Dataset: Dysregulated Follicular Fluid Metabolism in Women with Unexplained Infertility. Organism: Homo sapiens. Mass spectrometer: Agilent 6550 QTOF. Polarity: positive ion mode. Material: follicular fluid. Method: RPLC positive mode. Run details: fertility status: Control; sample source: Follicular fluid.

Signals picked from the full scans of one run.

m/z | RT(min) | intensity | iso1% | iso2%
133.0152 | 22.36 | 3.9e2 | - | -
304.9053 | 22.36 | 3.7e2 | - | -
258.9258 | 22.36 | 3.7e2 | - | -
140.9606 | 22.36 | 3.4e2 | - | -
149.0345 | 22.38 | 7.1e2 | - | -
111.9822 | 22.38 | 4.7e2 | - | -
103.0374 | 22.38 | 3.8e2 | - | -
229.0645 | 22.39 | 5.4e2 | - | -
420.6540 | 22.39 | 4.4e2 | - | -
161.0939 | 22.39 | 4.1e2 | - | -
197.0763 | 22.43 | 5.6e2 | - | -
215.0136 | 22.43 | 5.5e2 | - | -
175.0872 | 22.43 | 5.3e2 | - | -
119.9878 | 22.43 | 5.0e2 | - | -
191.1036 | 22.43 | 4.7e2 | - | -
102.0532 | 22.43 | 4.6e2 | - | -
205.0796 | 22.43 | 4.0e2 | - | -
148.0015 | 22.43 | 4.0e2 | - | -
362.6965 | 22.43 | 3.9e2 | - | -
300.8277 | 22.43 | 3.4e2 | - | -
173.0108 | 22.46 | 8.3e2 | - | -
195.0036 | 22.46 | 5.0e2 | - | -
292.9443 | 22.46 | 4.6e2 | - | -
146.0583 | 22.48 | 9.5e2 | - | -
165.0547 | 22.48 | 7.3e2 | - | -
244.8661 | 22.48 | 5.4e2 | - | -
159.0659 | 22.48 | 5.2e2 | - | -
160.0018 | 22.48 | 4.7e2 | - | -
199.9742 | 22.48 | 3.8e2 | - | -
127.9773 | 22.48 | 3.4e2 | - | -
258.9655 | 22.48 | 2.7e2 | - | -
203.0462 | 22.54 | 5.3e2 | - | -
238.0621 | 22.54 | 5.2e2 | - | -
213.0729 | 22.54 | 4.5e2 | - | -
255.1563 | 22.54 | 3.9e2 | - | -
101.0789 | 22.56 | 5.1e2 | - | -
134.0673 | 22.56 | 4.7e2 | - | -
154.9877 | 22.56 | 4.5e2 | - | -
144.0624 | 22.56 | 4.4e2 | - | -
221.0728 | 22.56 | 4.3e2 | - | -
